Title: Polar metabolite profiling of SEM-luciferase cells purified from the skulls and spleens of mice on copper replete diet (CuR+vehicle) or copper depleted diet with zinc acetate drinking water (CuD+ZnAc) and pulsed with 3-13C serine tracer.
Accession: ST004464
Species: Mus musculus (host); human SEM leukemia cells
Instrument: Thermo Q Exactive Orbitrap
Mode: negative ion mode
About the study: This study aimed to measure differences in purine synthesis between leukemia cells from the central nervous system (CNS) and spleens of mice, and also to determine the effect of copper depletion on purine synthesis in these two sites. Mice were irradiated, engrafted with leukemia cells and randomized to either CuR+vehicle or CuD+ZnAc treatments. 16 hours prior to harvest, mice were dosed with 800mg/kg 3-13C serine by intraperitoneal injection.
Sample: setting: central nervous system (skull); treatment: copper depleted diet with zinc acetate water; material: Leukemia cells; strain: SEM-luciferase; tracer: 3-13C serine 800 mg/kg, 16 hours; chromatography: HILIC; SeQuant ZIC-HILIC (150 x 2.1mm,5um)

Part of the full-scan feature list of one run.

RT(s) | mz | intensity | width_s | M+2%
115 | 421.038 | 6.7e5 | 18 | -
115 | 96.978 | 6.6e5 | 126 | -
115 | 213.150 | 6.2e5 | 26 | -
115 | 735.176 | 6.0e5 | 20 | -
115 | 285.208 | 6.0e5 | 26 | -
115 | 114.936 | 4.8e5 | 30 | -
115 | 229.145 | 3.8e5 | 51 | -
115 | 167.018 | 2.7e5 | 25 | -
116 | 456.975 | 2.7e6 | 13 | -
116 | 80.965 | 2.4e6 | 21 | -
116 | 349.978 | 1.8e6 | 16 | -
116 | 244.009 | 1.4e6 | 20 | -
116 | 332.975 | 8.2e5 | 14 | -
116 | 551.957 | 7.7e5 | 5 | -
116 | 236.484 | 6.9e5 | 7 | -
116 | 422.951 | 6.1e5 | 21 | -
116 | 722.517 | 6.0e5 | 48 | -
116 | 868.987 | 5.6e5 | 22 | -
116 | 182.028 | 4.7e5 | 17 | -
116 | 337.312 | 4.6e5 | 35 | -
116 | 872.604 | 4.5e5 | 43 | -
116 | 313.175 | 4.1e5 | 29 | -
116 | 341.207 | 4.0e5 | 28 | -
116 | 235.122 | 3.9e5 | 29 | -
116 | 239.060 | 3.7e5 | 20 | -
116 | 327.219 | 3.0e5 | 13 | -
117 | 485.993 | 2.7e6 | 28 | -
117 | 185.155 | 1.0e6 | 14 | -
117 | 503.974 | 1.0e6 | 15 | 45
117 | 438.992 | 7.3e5 | 20 | -
117 | 253.145 | 6.6e5 | 26 | -
117 | 273.478 | 5.4e5 | 17 | -
117 | 243.197 | 4.7e5 | 16 | -
117 | 318.998 | 4.6e5 | 13 | -
117 | 338.108 | 4.1e5 | 18 | -
117 | 423.227 | 3.7e5 | 14 | -
117 | 252.482 | 3.6e5 | 8 | -
118 | 408.982 | 3.0e6 | 21 | -
118 | 350.017 | 1.1e6 | 26 | -
118 | 228.023 | 1.1e6 | 17 | -
118 | 271.228 | 9.6e5 | 23 | -
118 | 213.186 | 7.7e5 | 29 | -
118 | 849.612 | 5.9e5 | 25 | -
118 | 363.979 | 5.8e5 | 22 | -
118 | 335.224 | 4.7e5 | 21 | -
118 | 313.239 | 4.6e5 | 25 | -
118 | 257.176 | 4.4e5 | 24 | -
118 | 319.229 | 4.4e5 | 22 | -
118 | 832.989 | 4.3e5 | 16 | -
118 | 257.240 | 4.3e5 | 23 | -
118 | 334.972 | 3.9e5 | 13 | -
118 | 198.005 | 3.9e5 | 14 | -
118 | 154.994 | 3.2e5 | 9 | -
118 | 499.102 | 3.2e5 | 8 | -
119 | 132.057 | 2.4e6 | 3 | -
119 | 259.985 | 2.1e6 | 20 | -
119 | 138.986 | 1.2e6 | 6 | -
119 | 352.982 | 1.2e6 | 14 | -
119 | 458.971 | 1.1e6 | 14 | -
119 | 185.969 | 1.1e6 | 29 | -
119 | 239.129 | 9.6e5 | 25 | -
119 | 226.009 | 7.9e5 | 25 | -
119 | 639.902 | 6.9e5 | 12 | -
119 | 376.974 | 6.9e5 | 6 | -
119 | 591.945 | 6.6e5 | 9 | -
119 | 81.046 | 6.3e5 | 82 | -
119 | 327.191 | 5.3e5 | 21 | -
119 | 253.218 | 5.2e5 | 23 | -
119 | 379.202 | 4.7e5 | 10 | -
119 | 262.064 | 3.8e5 | 8 | -
119 | 378.806 | 3.8e5 | 12 | -
119 | 244.018 | 3.4e5 | 12 | -
119 | 243.033 | 3.4e5 | 10 | -
119 | 227.998 | 3.4e5 | 14 | -
119 | 270.171 | 2.9e5 | 9 | -
120 | 498.290 | 1.1e6 | 16 | -
120 | 354.963 | 1.0e6 | 12 | -
120 | 85.004 | 8.8e5 | 73 | -
120 | 152.036 | 4.1e5 | 48 | -
120 | 281.176 | 2.5e5 | 10 | -
120 | 359.172 | 2.5e5 | 14 | -
120 | 311.224 | 2.5e5 | 13 | -
120 | 195.070 | 2.5e5 | 10 | -
122 | 221.082 | 1.4e6 | 31 | -
122 | 269.132 | 9.8e5 | 40 | -
122 | 270.208 | 6.6e5 | 14 | -
122 | 223.134 | 6.5e5 | 24 | -
122 | 233.155 | 5.1e5 | 30 | -
122 | 225.150 | 4.9e5 | 12 | -
122 | 322.074 | 4.7e5 | 7 | -
122 | 172.143 | 4.6e5 | 17 | -
122 | 332.985 | 4.3e5 | 22 | -
122 | 822.583 | 3.7e5 | 17 | -
122 | 181.054 | 3.6e5 | 10 | -
122 | 271.192 | 3.0e5 | 10 | -
123 | 457.054 | 2.5e6 | 12 | -
123 | 448.308 | 8.7e5 | 13 | -
123 | 199.134 | 7.5e5 | 15 | -
123 | 366.064 | 6.2e5 | 14 | -
123 | 214.010 | 6.0e5 | 10 | -
